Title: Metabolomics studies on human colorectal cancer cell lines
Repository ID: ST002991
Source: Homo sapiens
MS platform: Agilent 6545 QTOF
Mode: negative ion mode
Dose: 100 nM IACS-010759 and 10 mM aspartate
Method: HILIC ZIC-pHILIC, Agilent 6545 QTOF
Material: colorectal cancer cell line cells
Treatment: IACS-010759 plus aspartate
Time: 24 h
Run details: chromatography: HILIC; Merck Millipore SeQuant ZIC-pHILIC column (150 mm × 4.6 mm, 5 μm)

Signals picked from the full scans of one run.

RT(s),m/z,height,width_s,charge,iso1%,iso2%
1177,117.019,1.4e4,26,-,-,-
1178,154.062,3.8e4,35,-,-,-
1178,283.029,1.7e4,22,1,17,7
1179,161.061,4.6e4,26,-,-,-
1180,161.046,9.2e4,27,-,-,-
1180,180.075,6.4e4,26,-,-,-
1180,125.024,2.0e4,25,-,-,-
1180,359.139,6.5e4,22,1,15,4
1180,154.077,1.8e4,36,-,-,-
1181,359.118,1.3e5,22,1,14,4
1182,179.056,2.6e6,26,1,5,-
1182,179.088,3.5e5,10,-,-,-
1182,141.019,1.3e4,26,1,8,-
1182,99.021,1.1e4,24,-,-,-
1182,87.021,2.7e4,26,-,-,-
1182,99.009,1.9e4,26,-,-,-
1184,181.076,1.3e4,27,-,-,-
1201,249.027,3.7e5,39,-,-,-
1201,249.994,5.2e4,181,-,-,-
1221,60.994,3.2e4,102,-,-,-
1234,61.003,1.6e4,102,-,-,-
1239,116.959,1.2e4,95,-,-,-
1242,160.965,1.1e4,85,-,-,-
1246,236.861,1.5e4,74,-,-,-
1247,191.037,1.6e4,22,-,-,-
1247,191.019,3.1e4,22,-,-,-
1254,249.022,4.4e5,50,-,-,-
1263,160.949,2.0e4,86,-,-,-
1276,249.027,3.5e5,3,-,-,-
1302,249.027,3.7e5,49,-,-,-
1353,174.957,1.4e4,50,-,-,-
1357,352.076,1.3e4,114,-,-,-
1370,249.014,4.3e5,37,-,-,-
1378,249.994,3.3e4,41,-,-,-
1384,136.951,1.5e4,151,-,-,-
1393,173.974,1.1e4,150,-,-,-
1398,154.962,5.6e4,164,-,-,-
1398,232.943,2.6e4,144,-,-,-
1399,172.958,1.9e5,160,-,-,-
1399,232.924,5.2e4,144,-,-,-
1400,136.937,2.7e4,154,-,-,-
1401,292.891,1.5e4,121,-,-,-
1401,173.957,2.1e4,153,-,-,-
1403,155.947,1.4e4,155,-,-,-
1405,172.973,9.6e4,158,-,-,-
1407,154.947,1.0e5,164,-,-,-
1408,174.958,1.5e4,120,-,-,-
1417,198.954,1.3e4,466,-,-,-
1427,249.994,2.1e4,18,-,-,-
1441,350.860,1.2e4,55,-,-,-
1449,272.903,3.3e4,65,-,-,-
1450,272.882,6.5e4,66,-,-,-
1450,99.926,2.3e4,58,-,-,-
1451,176.895,4.0e4,65,-,-,-
1451,196.906,2.5e4,62,-,-,-
1451,117.929,1.5e4,55,-,-,-
1452,192.911,1.9e4,59,-,-,-
1453,194.906,3.2e5,64,-,-,-
1454,195.905,5.2e4,63,-,-,-
1454,195.922,2.6e4,62,-,-,-
1455,116.942,6.3e4,53,-,-,-
1455,273.883,1.5e4,67,-,-,-
1456,194.922,1.7e5,63,-,-,-
1456,116.929,1.2e5,57,-,-,-
1458,176.912,2.3e4,65,-,-,-
1460,196.920,1.3e4,14,-,-,-
1497,484.904,2.1e4,3,-,-,-
1525,484.904,2.7e4,7,-,-,-
1544,435.106,1.3e4,7,-,-,-
1544,328.945,1.2e4,152,-,-,-
1556,328.924,2.3e4,152,-,-,-
1569,435.106,1.5e4,22,-,-,-
1596,588.853,1.2e4,120,-,-,-
1621,198.958,1.1e4,6,-,-,-
1627,435.106,1.8e4,10,-,-,-
1627,252.034,1.4e4,189,-,-,-
1631,407.903,5.1e4,176,-,-,-
1631,485.879,2.8e4,145,-,-,-
1631,388.912,1.3e4,160,-,-,-
1633,198.955,1.1e4,21,-,-,-
1634,562.857,3.1e4,121,-,-,-
1635,484.879,1.1e5,143,-,-,-
1635,484.903,5.7e4,9,-,-,-
1636,408.902,4.4e4,174,-,-,-
1636,388.890,2.7e4,160,1,26,-
1636,486.878,2.4e4,140,1,26,-
1637,406.901,2.7e5,172,-,-,-
1637,406.924,1.4e5,171,-,-,-
1637,466.868,1.6e4,129,1,29,24
1648,252.014,2.6e4,190,-,-,-
1648,435.106,1.9e4,13,-,-,-
1650,484.904,5.7e4,25,-,-,-
1654,435.083,3.4e4,198,-,-,-
1654,198.958,1.1e4,18,-,-,-
1658,485.902,1.3e4,6,-,-,-
1662,411.089,2.4e4,74,-,-,-
1663,237.143,2.4e4,95,-,-,-
1674,411.111,1.2e4,44,-,-,-
1678,237.124,4.8e4,106,-,-,-
1682,292.911,1.1e4,5,-,-,-
